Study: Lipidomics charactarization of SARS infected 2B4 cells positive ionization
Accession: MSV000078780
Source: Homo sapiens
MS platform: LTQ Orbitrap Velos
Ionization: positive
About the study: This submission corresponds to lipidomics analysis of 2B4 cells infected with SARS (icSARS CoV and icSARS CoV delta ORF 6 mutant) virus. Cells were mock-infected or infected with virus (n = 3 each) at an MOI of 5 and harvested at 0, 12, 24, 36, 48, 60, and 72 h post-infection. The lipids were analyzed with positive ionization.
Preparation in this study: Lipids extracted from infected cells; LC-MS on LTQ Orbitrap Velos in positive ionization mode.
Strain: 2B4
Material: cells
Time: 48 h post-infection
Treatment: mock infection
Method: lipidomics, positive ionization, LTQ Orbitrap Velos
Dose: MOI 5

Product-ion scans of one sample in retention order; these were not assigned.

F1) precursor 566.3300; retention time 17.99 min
423.1755:100 549.3239:25 152.9838:12 285.0688:10 209.0846:8 422.1957:7 291.2347:5 335.2122:5 329.1190:4 165.0622:3 240.9669:2

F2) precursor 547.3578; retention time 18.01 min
471.3531:100 441.3421:84 396.3154:50 484.3465:34 383.3055:32 378.2300:32 530.3702:27 413.2693:21 424.3192:21 399.2476:16 427.2804:13 366.2954:13 339.2753:12 352.2213:11 290.1773:10 456.3513:9 440.3370:9 371.2766:9 353.2837:7 252.1696:7 292.1838:6 529.3854:6

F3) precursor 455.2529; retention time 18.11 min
381.2156:100 281.1273:26 303.2288:21 385.3066:11 345.2392:5 233.1505:4 363.2054:3 351.2054:2

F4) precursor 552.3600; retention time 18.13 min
184.0731:100 185.0768:35 389.3045:31 186.0775:25 164.0080:23 509.2630:21 120.9660:18 411.2861:18

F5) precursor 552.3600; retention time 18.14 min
509.2688:100 184.0225:46 185.0180:20 186.0189:13 411.2631:8 534.2783:7 429.2873:5 163.9489:5 496.2708:3 535.2801:2

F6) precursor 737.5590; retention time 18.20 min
719.4077:100 720.4920:93 263.2596:51 677.4001:48 664.5395:44 702.4206:32 646.4178:31 701.5374:28 639.5666:26 693.4349:23 707.5701:20 681.2845:15 709.4271:14 477.3579:13 663.3990:12 589.4988:12 688.5265:12 586.4504:12 694.4146:12 645.4957:11 552.6114:11 721.5838:11

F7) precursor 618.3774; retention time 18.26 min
601.4044:100 531.2756:31 600.3067:26 433.1757:6 475.3679:6 583.4246:5 562.3026:4 573.5074:4 235.1512:4 582.5262:4 574.4407:4 575.4003:3 305.2303:3 289.1618:3 477.4278:3 279.1382:3 291.2303:3 461.1813:3 536.4891:3 498.3133:3 588.5110:3 349.3428:3

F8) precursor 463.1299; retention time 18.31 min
389.1789:100 351.2079:26 353.2020:25 197.0201:23 313.9713:13 236.2136:12 146.8714:12 427.3189:12 334.8019:12 376.2533:12 422.1256:12 388.1781:11 422.2086:10

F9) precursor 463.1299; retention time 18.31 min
389.1632:100 445.2580:50 407.1760:35 196.9356:25 435.3162:23 427.3640:23 431.3060:21 417.2723:20 444.2715:9 381.3477:9 425.3168:8 347.2507:7 420.2712:7 446.1266:6 393.3165:6 363.1609:5 419.2847:5 361.3140:5 416.6567:4 390.2489:4 433.2750:3 372.1517:3

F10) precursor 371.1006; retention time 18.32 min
315.1584:100 287.1637:38 285.0090:24 91.0574:4 325.2158:3 299.0606:2

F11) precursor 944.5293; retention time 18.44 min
926.5372:100 927.5192:71 833.5071:60 549.4545:54 684.5822:50 703.3931:43 900.5873:26 884.9235:22 808.6241:20 793.5349:19 825.1531:17 718.0323:14 888.8558:13 811.3531:12 909.5107:12 359.2997:12 591.6965:11 930.0429:11 783.4525:11 859.5288:10 727.3560:10 815.5859:10

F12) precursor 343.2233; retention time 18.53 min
325.1929:100 315.2001:81 287.1742:44 326.7114:22 307.2217:18 240.2710:13 269.1721:9 297.1350:9 299.1935:8 324.2556:7 233.1849:7 301.2466:6 316.1783:6 259.0823:6 273.1964:6 285.2740:6 311.2316:6 286.1747:5 281.2223:4 283.2888:4 243.1108:4 312.9993:4

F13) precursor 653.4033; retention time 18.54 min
635.4292:100 597.3787:74 391.1543:74 335.1123:47 636.3414:41 259.1385:24 493.3242:20 377.2331:18 530.4697:17 529.3986:16 623.4240:16 184.0354:15 541.3779:12 634.7661:11 637.1814:11 607.4238:9 341.3000:9 617.5137:8 618.4188:8 598.3311:8 468.3561:8 291.1500:7

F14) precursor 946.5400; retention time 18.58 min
929.1629:100 929.9520:38 928.3963:35 810.6885:27 911.5798:25 642.5295:23 910.8705:23 551.4037:22 779.5954:21 861.7093:20 827.3049:16 705.3506:15 651.2777:15 672.5887:15 550.3889:14 916.2722:12 792.6618:12 919.6516:12 605.1073:12 500.7657:11 888.4886:11 887.3969:11

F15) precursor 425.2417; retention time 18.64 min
351.2048:100 315.2284:43 281.1266:18 317.7537:6 307.9125:6 281.6977:5

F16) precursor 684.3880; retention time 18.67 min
667.3781:100 573.3411:23 429.0955:21 666.6148:14 419.2115:8 184.0275:4 649.4173:3 493.3536:3 665.8234:3 340.9503:3 355.1123:2 628.3261:2 654.4838:2 648.3528:2

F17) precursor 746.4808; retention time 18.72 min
617.3328:100 655.4064:58 711.4722:54 599.3245:48 605.5525:35 673.3191:35 183.9887:28 729.6547:19 728.3030:9 561.2881:7 703.6051:4 543.2833:3 731.0522:3 728.9683:2

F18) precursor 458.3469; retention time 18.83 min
441.3028:100 199.0819:26 385.1677:19 440.3577:15 288.2430:12 458.3530:9 402.2112:8 329.0981:7 412.3484:5 298.2841:4 270.3405:4 398.2775:3 304.2386:3

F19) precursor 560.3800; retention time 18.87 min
543.3959:100 419.2978:79 542.4042:46 417.2165:37 418.2558:12 525.1593:10 445.2903:9 501.2376:9 504.2875:7 235.0718:7 524.1276:5 339.2694:5 469.2990:5 460.2637:5 291.1412:4 522.3859:4 335.2788:4 552.2029:4 184.0841:4 516.3257:4 270.3079:4 397.4042:4

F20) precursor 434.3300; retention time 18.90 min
434.3334:100 333.2396:73 334.2427:14 363.2501:13 184.0732:7 124.9997:7 403.3173:6 415.3175:6 263.1613:4 364.2528:3 416.3220:2 404.3212:2 315.2283:2

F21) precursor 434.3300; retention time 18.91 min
333.2248:100 363.2483:68 334.2334:41 364.2426:29 416.3130:19 415.3280:15 404.3071:12 403.3191:11 417.2980:3 184.0364:2

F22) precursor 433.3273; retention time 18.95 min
333.2232:100 363.2445:62 415.3020:32 403.3130:24 320.8801:3 377.1528:3 323.0078:2 416.2159:2 345.2097:2 334.1264:2

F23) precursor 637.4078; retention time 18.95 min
259.1688:100 637.4092:31 219.1739:21 203.1063:8 581.3462:2

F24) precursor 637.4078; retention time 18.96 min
259.1182:100 637.4080:34 581.3331:17 203.0580:10 260.1385:3 188.0430:3 379.2117:2

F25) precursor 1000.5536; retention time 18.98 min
549.4101:100 759.4491:55 833.5945:43 741.4318:42 965.5891:27 982.6707:13 475.3905:13 793.4336:12 569.4304:11 457.3393:9 325.0897:5 964.6161:5 983.6817:5 327.3201:4 265.1534:3 873.4497:3 531.4083:3 609.5558:3 925.5623:3 940.6705:2

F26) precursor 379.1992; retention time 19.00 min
323.1736:100 361.2761:37 343.2363:34 347.1812:33 346.2114:17 351.2139:16 219.1489:5 195.1131:5 196.0800:4 360.2404:4 333.2643:4 362.2192:3 344.2520:3 267.1418:3 272.3267:3 309.1572:3 337.2198:2 133.0087:2 177.0599:2

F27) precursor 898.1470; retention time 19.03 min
340.0038:100 121.1009:16 139.1113:15 542.1198:5 177.0904:4 167.1064:3 93.0698:2 149.0956:2

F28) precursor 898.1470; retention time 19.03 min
524.1042:100 339.9490:12 542.0925:11 881.0513:11

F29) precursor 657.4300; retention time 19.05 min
639.3194:100 640.2605:37 627.4308:17 601.3383:17 611.3620:12 597.6382:8 341.2906:8 583.3511:7 299.2274:7 298.3621:6 622.4577:6 540.6039:5 259.1437:5 599.2216:5 260.1316:5 587.4236:4 613.3771:4 621.4111:3 600.4092:3 559.4493:3 623.4405:3 641.4054:3

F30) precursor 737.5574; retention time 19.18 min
719.6227:100 720.5288:45 701.5162:24 702.4720:19 562.3016:17 677.4628:16 618.3429:16 681.4360:15 544.2219:15 639.6147:14 667.3412:11 477.3636:10 570.3873:10 688.9108:10 263.2894:10 691.5179:9 596.3619:9 396.4662:8 693.5226:8 608.3200:8 664.4109:8 590.4969:8

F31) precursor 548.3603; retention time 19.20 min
530.3754:100 531.3268:32 184.0265:28 485.2678:17 475.1676:13 513.3005:10 390.2420:9 461.2388:8 443.3263:6 457.3127:6 429.2996:6 293.1115:6 478.4239:3 419.1786:3 505.2988:3 311.0472:2 492.3753:2 512.3863:2 403.2742:2

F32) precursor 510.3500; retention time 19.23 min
492.3613:100 493.3687:27 184.0113:26 369.2738:15 474.2980:5 247.0972:5 475.2908:4 367.3466:4 465.3689:4 498.7299:4 454.2137:4 429.6833:3 368.2539:3 504.1560:3 248.0587:2 364.3684:2 338.3418:2 283.1631:2

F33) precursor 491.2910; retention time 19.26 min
435.2083:100 473.2673:79 221.1030:43 417.1982:29 239.1107:28 193.1303:20 455.2592:19 447.2981:16 183.0493:10 399.2197:4 391.2205:3 389.1809:3 407.2818:3 421.2544:2 165.1340:2 463.3821:2 197.0411:2

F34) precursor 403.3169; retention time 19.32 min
333.1978:100 315.1933:46 251.1061:29 385.2194:23 347.1434:11 303.1783:10 343.1940:6 321.1997:4 329.1617:3 311.2036:3 143.0617:2

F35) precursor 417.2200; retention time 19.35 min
361.1656:100 399.2423:46 288.2603:23 119.0292:13 289.2570:11 120.0508:9 343.0981:8 329.1611:7 333.2138:6 347.2050:6 389.2727:5 387.2867:5 381.2809:4 354.3176:4 398.4791:4 297.1588:4 165.0851:4 371.1912:3 379.2168:3 315.2666:3 296.1086:3 400.1887:3

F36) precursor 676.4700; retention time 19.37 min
603.3977:100 659.4456:71 547.3144:58 546.3208:45 602.4653:36 641.4377:25 658.5452:15 585.3801:14 564.2756:13 545.3320:11 184.0261:9 529.3895:5 601.4531:5 584.4147:4 563.2993:3 477.2930:2 491.2369:2

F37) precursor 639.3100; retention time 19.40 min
583.2483:100 219.1740:76 582.2458:70 526.1829:47 527.1857:46 583.3615:23 527.2993:15 394.0887:14 393.0856:12 525.1793:11 337.0233:9 395.0913:8 639.3120:8 581.2427:7 470.1203:7 338.0266:6 471.1228:6 259.1689:4 339.0282:4 260.1725:4 421.2572:3 469.1164:3

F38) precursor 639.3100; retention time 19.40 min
582.3736:100 583.2635:42 581.6805:24 527.3489:4 526.2751:4

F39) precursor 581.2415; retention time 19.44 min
525.1794:100 581.2423:81 393.0856:45 337.0233:41 469.1184:29 239.0477:6 125.9968:5 147.1167:5 306.3140:4 182.0184:4 221.7888:4 550.4166:4 421.1276:4

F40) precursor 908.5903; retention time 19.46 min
890.5735:100 648.5621:98 891.4073:46 637.6848:39 887.1993:35 723.6172:34 767.4422:31 849.7238:26 878.5330:24 838.4462:22 862.7003:22 872.7838:19 439.5145:18 522.3758:17 664.9319:17 407.0945:16 870.4489:16 873.4471:15 249.2310:15 709.4750:15 562.2548:15 514.2088:14

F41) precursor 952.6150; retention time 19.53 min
934.6871:100 935.7374:65 867.6180:37 917.5684:36 893.3932:30 816.6005:26 896.5735:21 831.8429:20 916.7870:19 907.6522:18 906.5775:17 692.4191:15 524.7472:14 749.2307:14 364.2019:13 708.4795:13 668.2767:13 908.8202:12 637.4015:11 614.2192:10 944.0712:10 947.5505:10

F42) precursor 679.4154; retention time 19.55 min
662.5016:100 661.4313:41 401.2459:26 183.9895:17 623.4730:12 649.5077:12 619.4927:11

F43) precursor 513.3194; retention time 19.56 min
209.0867:100 495.3682:96 494.3849:86 341.1394:47 457.2595:41 265.1587:41 496.3555:26 469.2119:25 191.0701:22 415.2290:16 421.2579:13 467.4191:12 221.0909:11 184.0208:10 135.0012:10 288.2740:10 477.2941:9 173.0727:8 241.1363:8 185.0138:7 399.1766:7 439.3771:7

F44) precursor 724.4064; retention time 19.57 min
364.2410:100 706.5161:41 361.2482:38 707.4990:20 694.2792:11 637.3063:7 583.5846:6 668.4147:6 626.5941:5 688.6333:5 681.5750:5 689.4392:5 588.3374:4 639.7381:4 664.5714:3 600.5363:3 365.3798:3 690.4578:3 539.4366:3 184.2123:3 266.2537:2 203.2034:2

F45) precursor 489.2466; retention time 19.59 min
433.2003:100 471.2976:39 453.2965:29 415.2206:15 359.2410:7 401.0622:6 472.2820:6 429.2513:4 419.3343:4 470.3777:4 480.8481:4 201.1547:3 445.2452:3 443.3745:3 307.1343:3 400.2311:3 451.3315:3 332.2454:3 418.4048:2 227.1387:2 480.0882:2 363.2537:2

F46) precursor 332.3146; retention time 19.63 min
332.3105:100 122.0538:96 284.2874:87 314.2680:72 313.3761:10 315.2560:8 74.0888:7 118.1079:6 296.2993:4 270.3134:4 288.2638:4 285.3096:3 236.2075:3 88.0615:3 261.0493:3 102.0946:2 86.1226:2 252.2550:2

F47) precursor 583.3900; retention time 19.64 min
219.1238:100 527.2368:71 526.2117:11 510.2877:3 565.2466:2 454.0641:2 566.3121:2

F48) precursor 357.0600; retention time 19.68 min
287.0061:100 285.0092:26 286.0095:17 91.0574:15 270.9745:7 93.0544:4 341.0380:3 268.9940:3

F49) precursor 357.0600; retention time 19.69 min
268.9489:100 267.9223:27 266.9233:25 286.9500:13 341.0316:11 339.1560:8 271.0368:5 301.2051:5 233.1575:4 296.2810:4 285.0510:3 285.9475:3 340.1262:2 300.1331:2

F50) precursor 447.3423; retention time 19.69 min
359.2510:100 429.3429:84 447.3481:63 347.2607:40 401.1842:24 430.3366:21 391.2082:11 360.2393:10 417.2952:10 411.3219:9 431.1273:8 348.2870:5 159.0580:4 329.2427:3 428.4196:3 289.2036:2

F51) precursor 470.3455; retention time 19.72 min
452.3355:100 270.2508:49 414.0845:19 288.1895:8 453.2944:7 413.0894:4 316.2872:4 415.0690:3 432.3445:2 434.3404:2

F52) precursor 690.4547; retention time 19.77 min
561.2759:100 617.3604:88 599.3729:24 673.4615:18 681.6118:15 505.2505:12 616.7121:12 543.3524:11 672.5930:11 655.5541:7 184.0420:2

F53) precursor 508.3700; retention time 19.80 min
367.2601:100 104.0654:59 490.3379:24 452.2562:12 491.3244:11 421.2182:11 184.0385:7 239.9970:5 489.4674:5 449.2285:4 431.2558:4 246.1765:4 473.3613:3 241.0269:3 253.0811:3 224.9505:3 451.2895:3 472.4517:3 462.3205:2 254.0349:2

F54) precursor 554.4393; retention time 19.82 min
372.2040:100 295.1440:22 554.4333:19 536.4792:9 354.1982:6 537.3902:4 413.2525:4 324.1832:4

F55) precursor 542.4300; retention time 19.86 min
359.2036:100 358.2143:61 282.1279:45 281.1431:40 360.2014:28 195.0750:24 196.0766:17 283.1188:9 523.4623:6 524.3852:4 341.1825:3 197.0424:3 311.2362:3 525.3502:2 493.4086:2 149.0650:2 497.3940:2 310.1759:2

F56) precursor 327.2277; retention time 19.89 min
309.2008:100 271.1141:71 250.9464:35 281.1989:22 299.1640:19 285.1977:16 283.2469:11 253.0671:9 291.2425:9 135.0302:8 177.1155:8 308.2626:7 211.1631:7 133.0903:7 215.0868:7 221.1958:6 239.2587:6 175.0392:6 245.1678:6 310.2050:6 284.2606:6 267.2006:5

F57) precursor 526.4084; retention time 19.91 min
344.2078:100 508.3660:22 470.1619:17 509.4139:12 385.2820:10 471.2458:8 326.1744:8 211.0817:6 267.1377:5 345.1807:5 469.1766:3 341.3259:3 365.2007:3 195.1240:2

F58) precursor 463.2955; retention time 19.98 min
407.2057:100 417.3075:63 445.3135:49 454.4980:23 420.2316:17 446.2153:16 196.9502:14 427.2541:14 363.3124:11 402.2648:10 435.2960:9 389.2257:8 403.2714:8 347.2481:5 393.3518:5 419.2672:5 351.2064:4 405.2706:4 390.1672:4 193.0865:3 421.1974:3 379.2725:2

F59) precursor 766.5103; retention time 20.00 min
177.0172:100 749.4833:37 625.5244:17 706.4943:13 291.2393:10 748.4441:9 221.0452:5 335.2331:4 309.1375:4 247.2158:3 183.9739:3 707.4990:3 177.9929:2 705.7340:2 668.5639:2

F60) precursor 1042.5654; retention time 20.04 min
777.4214:100 493.2581:58 857.4684:36 289.1317:20 573.3843:16 909.5319:8 1025.6565:8 927.5880:6 737.3426:4 609.3587:3 741.6168:2

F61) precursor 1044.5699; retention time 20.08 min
779.4985:100 778.4355:61 494.3191:32 493.2541:31 859.5577:31 1027.4874:25 495.2784:24 858.5327:18 289.2657:17 777.5152:12 290.1890:12 575.3867:9 1026.3910:9 911.4903:9 574.3217:8 929.6137:7 573.3119:6 1009.6562:6 1000.8058:3 609.2851:3 971.5072:3 291.1376:3

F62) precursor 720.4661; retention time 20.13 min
184.0172:100 637.5158:48 702.5322:47 655.3967:47 684.4447:35 579.4875:20 535.5341:20 703.4093:17 599.2742:14 674.4976:13 685.2570:10 259.2131:9 664.2862:7 647.4379:7 690.4814:6 622.4847:6 538.5799:5 543.4533:5 677.6685:5 650.3765:5 671.5376:5 577.5101:4

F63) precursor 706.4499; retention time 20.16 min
183.9780:100 577.2565:74 688.4064:47 706.4505:24 521.2827:22 689.3627:21 559.3027:20 633.3740:14 565.3863:11 671.3129:9 670.4771:8 580.4816:6 615.4565:6 349.2633:6 441.5374:4 695.0955:4 662.4221:4 676.3651:3 646.5426:3 650.3690:3 608.5611:3 572.4633:2
